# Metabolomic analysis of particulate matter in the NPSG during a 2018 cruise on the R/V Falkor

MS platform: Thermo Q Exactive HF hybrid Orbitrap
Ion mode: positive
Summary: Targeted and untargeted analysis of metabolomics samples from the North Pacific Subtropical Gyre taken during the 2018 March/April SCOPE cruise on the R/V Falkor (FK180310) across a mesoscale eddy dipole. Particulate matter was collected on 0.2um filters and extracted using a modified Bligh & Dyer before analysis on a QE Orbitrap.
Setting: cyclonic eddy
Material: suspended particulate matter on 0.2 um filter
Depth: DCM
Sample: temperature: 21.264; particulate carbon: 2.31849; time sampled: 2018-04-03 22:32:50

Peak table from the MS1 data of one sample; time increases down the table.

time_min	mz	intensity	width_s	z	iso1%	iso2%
9.22	422.548	7.3e4	26	-	-	-
9.22	717.560	6.5e4	12	-	-	-
9.22	309.552	6.4e4	9	-	-	-
9.22	738.570	5.9e4	16	-	-	-
9.22	740.567	5.2e4	13	-	-	-
9.22	286.044	4.9e4	30	-	-	-
9.22	739.568	4.6e4	21	-	-	-
9.22	227.293	4.1e4	7	-	-	-
9.22	445.554	4.0e4	20	-	-	-
9.22	143.064	3.2e4	12	-	-	-
9.24	871.078	2.6e5	18	-	-	-
9.24	603.066	2.5e5	30	-	-	-
9.24	656.070	2.1e5	48	1	12	-
9.24	549.065	2.1e5	36	-	-	-
9.24	289.041	2.0e5	57	-	-	-
9.24	311.549	1.9e5	47	-	-	-
9.24	60.082	1.9e5	5	-	-	-
9.24	105.104	1.8e5	5	-	-	-
9.24	713.567	1.8e5	36	-	-	-
9.24	664.058	1.5e5	52	-	-	-
9.24	232.044	1.4e5	61	-	-	-
9.24	310.550	1.4e5	39	-	-	-
9.24	870.080	1.4e5	33	-	-	-
9.24	553.558	1.4e5	28	-	-	-
9.24	184.145	1.4e5	5	-	-	-
9.24	156.113	1.3e5	5	-	-	-
9.24	554.557	1.3e5	37	-	-	-
9.24	711.570	1.2e5	31	-	-	-
9.24	367.547	1.1e5	29	-	-	-
9.24	172.145	1.1e5	4	-	-	-
9.24	611.055	1.0e5	26	-	-	-
9.24	90.092	1.0e5	5	-	-	-
9.24	88.064	1.0e5	71	-	-	-
9.24	140.107	9.7e4	7	-	-	-
9.24	555.555	8.0e4	42	-	-	-
9.24	716.562	7.3e4	37	-	-	-
9.24	470.558	7.3e4	31	-	-	-
9.24	821.070	7.2e4	21	-	-	-
9.24	710.571	7.1e4	11	-	-	-
9.24	578.562	5.7e4	12	-	-	-
9.24	507.045	5.4e4	17	-	-	-
9.24	201.123	5.2e4	7	-	-	-
9.24	879.065	5.2e4	16	-	-	-
9.24	613.052	5.0e4	21	-	-	-
9.24	580.558	4.9e4	28	-	-	-
9.24	577.564	4.7e4	8	-	-	-
9.24	601.069	4.5e4	41	-	-	-
9.24	419.053	3.5e4	17	-	-	-
9.25	417.555	2.7e5	29	-	-	-
9.25	126.103	2.4e5	4	-	-	-
9.25	109.076	2.3e5	4	-	-	-
9.25	604.065	2.1e5	33	-	-	-
9.25	337.051	2.1e5	50	-	-	-
9.25	364.552	1.8e5	39	-	-	-
9.25	341.045	1.8e5	52	-	-	-
9.25	714.566	1.6e5	25	-	-	-
9.25	151.087	1.6e5	4	-	-	-
9.25	134.118	1.6e5	4	-	-	-
9.25	552.560	1.4e5	38	-	-	-
9.25	472.556	1.3e5	34	-	-	-
9.25	110.060	1.3e5	4	-	-	-
9.25	144.113	1.2e5	5	-	-	-
9.25	443.058	1.2e5	38	-	-	-
9.25	449.048	1.1e5	48	-	-	-
9.25	500.054	1.0e5	39	-	-	-
9.25	551.561	1.0e5	39	-	-	-
9.25	138.103	9.7e4	6	-	-	-
9.25	99.092	9.7e4	4	-	-	-
9.25	550.562	8.8e4	6	-	-	-
9.25	100.113	7.3e4	7	-	-	-
9.25	73.035	5.4e4	60	-	-	-
9.25	343.042	4.9e4	49	-	-	-
9.25	605.563	4.6e4	13	-	-	-
9.25	871.576	4.5e4	9	-	-	-
9.25	868.081	4.3e4	6	-	-	-
9.25	607.560	4.2e4	29	-	-	-
9.25	725.049	3.5e4	9	-	-	-
9.25	415.558	3.2e4	21	-	-	-
9.27	128.118	3.0e5	5	-	-	-
9.27	156.978	1.6e5	50	-	-	-
9.27	112.087	1.4e5	4	-	-	-
9.27	114.103	1.3e5	5	-	-	-
9.27	85.077	1.3e5	5	-	-	-
9.27	473.554	1.2e5	32	-	-	-
9.27	170.140	1.0e5	4	-	-	-
9.27	88.087	9.6e4	4	-	-	-
9.27	139.098	9.0e4	7	-	-	-
9.27	819.073	8.1e4	32	-	-	-
9.27	525.558	7.7e4	13	-	-	-
9.27	168.954	7.4e4	30	-	-	-
9.27	180.105	6.6e4	3	-	-	-
9.27	579.561	6.4e4	15	-	-	-
9.27	390.054	6.0e4	40	-	-	-
9.27	368.546	4.7e4	35	-	-	-
9.27	823.066	4.5e4	32	-	-	-
9.27	113.071	3.3e4	7	-	-	-
9.28	86.072	1.9e5	4	-	-	-
9.28	82.538	1.6e5	10	-	-	-
9.28	103.051	1.1e5	19	-	-	-
9.28	127.098	8.6e4	4	-	-	-
